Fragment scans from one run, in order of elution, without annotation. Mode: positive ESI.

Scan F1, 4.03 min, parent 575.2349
91.054 7
124.081 16
125.092 7
143.104 8
157.082 7
179.004 11
197.011 7
213.046 7
233.073 7
241.146 7
249.147 6
261.109 75
262.110 15
263.114 6
267.070 7
267.144 7
279.151 9
299.166 6
328.109 6
335.180 13
336.186 6
337.106 100
338.106 29
339.065 7
339.104 8
340.070 19
345.132 8
347.193 7
358.077 22
359.096 7
376.120 9
394.232 7
423.225 7
515.190 7
526.171 7
547.201 7

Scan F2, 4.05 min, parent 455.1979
93.071 52
105.033 38
121.103 39
122.028 39
123.042 43
123.078 41
124.991 48
131.087 39
149.058 45
182.148 39
209.046 41
209.150 39
227.057 36
239.125 36
245.071 43
251.168 38
257.073 41
258.094 38
261.070 36
261.106 41
265.140 39
266.158 41
275.182 41
303.234 41
313.224 45
314.203 38
315.129 43
325.163 39
334.686 46
335.217 41
353.198 39
421.260 38
422.199 36
435.244 41
452.272 41
453.209 100

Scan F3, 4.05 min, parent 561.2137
105.034 11
114.982 8
127.114 6
133.068 8
141.106 6
151.077 7
160.990 23
163.084 6
167.066 6
179.003 26
180.018 7
191.028 6
197.011 24
211.031 6
215.026 17
227.069 6
232.124 7
249.070 6
282.072 7
323.081 100
323.146 8
323.177 7
324.082 19
327.080 7
328.160 7
341.091 38
342.093 12
343.133 9
352.044 7
375.206 6
385.134 7
442.655 7
505.352 7
515.195 13
516.208 11
517.195 9

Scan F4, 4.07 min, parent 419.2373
93.071 5
111.077 4
125.096 7
140.080 4
157.082 4
167.066 4
171.103 8
179.006 5
190.112 4
213.111 41
214.119 7
215.121 5
216.110 4
217.144 13
227.127 41
228.132 6
231.124 31
232.126 7
245.139 31
246.138 11
248.109 5
258.108 5
261.104 7
277.214 4
302.155 4
321.113 4
369.220 6
383.205 25
384.212 8
387.237 21
388.247 5
401.216 100
402.220 11
403.219 6
417.124 6
419.241 12

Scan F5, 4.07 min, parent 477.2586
105.033 30
106.037 6
115.054 3
117.091 25
118.096 2
123.042 5
138.064 2
163.075 100
164.078 13
172.039 2
175.112 2
189.159 2
197.116 2
206.087 2
209.150 2
225.123 2
227.127 2
231.120 3
237.189 3
239.128 76
240.131 18
245.133 4
258.094 2
288.158 2
297.038 2
303.151 2
323.122 2
326.652 2
337.156 2
348.658 2
349.660 2
355.173 2
413.307 2
444.279 2
445.234 5
459.267 3

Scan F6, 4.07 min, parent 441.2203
99.046 55
105.072 60
125.098 53
135.115 55
151.046 55
171.034 63
171.104 70
173.034 60
177.128 53
187.078 60
197.074 65
199.145 57
204.085 70
205.115 53
222.001 63
229.144 60
233.177 53
245.185 65
258.107 100
261.109 63
265.172 55
283.155 65
285.159 53
299.111 53
312.187 53
320.163 70
323.152 78
323.680 65
351.209 83
359.198 53
382.886 53
405.245 55
421.253 60
423.138 55
423.188 55
439.231 85

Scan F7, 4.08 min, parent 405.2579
86.074 5
119.066 6
125.097 9
126.100 7
133.094 5
154.123 5
158.068 5
167.169 5
171.101 24
172.103 6
179.078 6
189.111 24
195.117 5
196.079 5
199.103 7
199.132 9
211.078 5
217.143 95
218.146 9
219.149 5
227.129 27
240.116 5
245.140 78
246.142 18
275.110 5
285.186 5
343.196 5
369.228 40
370.231 14
371.224 7
372.208 5
385.243 5
387.237 100
388.240 28
389.248 5
393.033 5

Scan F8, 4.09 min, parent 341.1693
91.050 7
105.033 41
109.106 8
123.118 7
124.086 8
125.096 7
135.115 10
163.076 100
164.079 9
178.103 7
181.103 8
189.096 7
189.129 7
199.142 8
204.091 7
209.124 9
219.246 7
225.039 7
225.111 7
229.068 7
233.152 7
234.110 7
240.076 7
244.101 9
247.176 9
259.130 9
275.228 9
279.211 8
287.116 7
307.184 8
325.193 7
326.235 8
331.264 7
339.123 10
339.178 14
339.218 7

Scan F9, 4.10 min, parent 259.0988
86.960 48
91.054 62
95.086 62
97.965 52
99.044 55
105.037 55
106.040 80
109.104 60
125.094 100
129.002 55
135.118 55
137.024 50
139.073 77
139.106 52
145.025 50
153.127 65
163.074 98
164.077 75
165.131 67
167.137 62
170.221 48
199.168 98
201.083 50
205.030 48
211.078 65
213.142 52
215.205 50
216.134 62
219.203 60
226.099 52
232.103 60
238.121 58
247.095 52
248.996 52
257.210 60
257.254 55

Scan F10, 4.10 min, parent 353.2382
109.027 33
133.101 30
137.064 29
151.100 26
154.022 29
173.094 24
183.067 24
185.085 26
195.089 25
201.058 24
203.183 24
206.110 28
207.136 28
215.150 24
223.129 25
242.142 26
279.158 33
282.105 28
314.059 28
325.152 25
334.158 34
335.202 24
335.228 25
351.210 100

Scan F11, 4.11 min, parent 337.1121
99.054 60
117.007 45
140.078 49
173.055 40
179.014 43
190.005 45
195.103 51
209.115 43
213.166 40
219.087 53
227.057 43
275.162 45
277.185 49
302.107 53
313.136 47
335.181 100
335.220 98

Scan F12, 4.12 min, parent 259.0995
105.035 14
106.038 14
106.088 12
108.052 12
121.105 12
125.093 12
141.094 15
162.103 11
163.076 29
164.079 12
167.102 12
182.992 14
183.110 12
185.128 12
189.126 12
192.115 12
199.170 100
213.067 12
214.119 15
218.070 12
221.108 15
225.183 17
240.940 15
241.203 12
243.179 15
253.018 12
257.105 16
257.242 24

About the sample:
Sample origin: Homo sapiens
Acquired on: maXis
Study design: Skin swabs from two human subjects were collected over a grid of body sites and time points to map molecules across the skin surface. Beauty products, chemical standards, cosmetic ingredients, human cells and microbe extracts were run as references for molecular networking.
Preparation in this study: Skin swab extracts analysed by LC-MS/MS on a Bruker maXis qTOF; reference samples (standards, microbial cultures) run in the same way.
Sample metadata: material: skin swab
Study: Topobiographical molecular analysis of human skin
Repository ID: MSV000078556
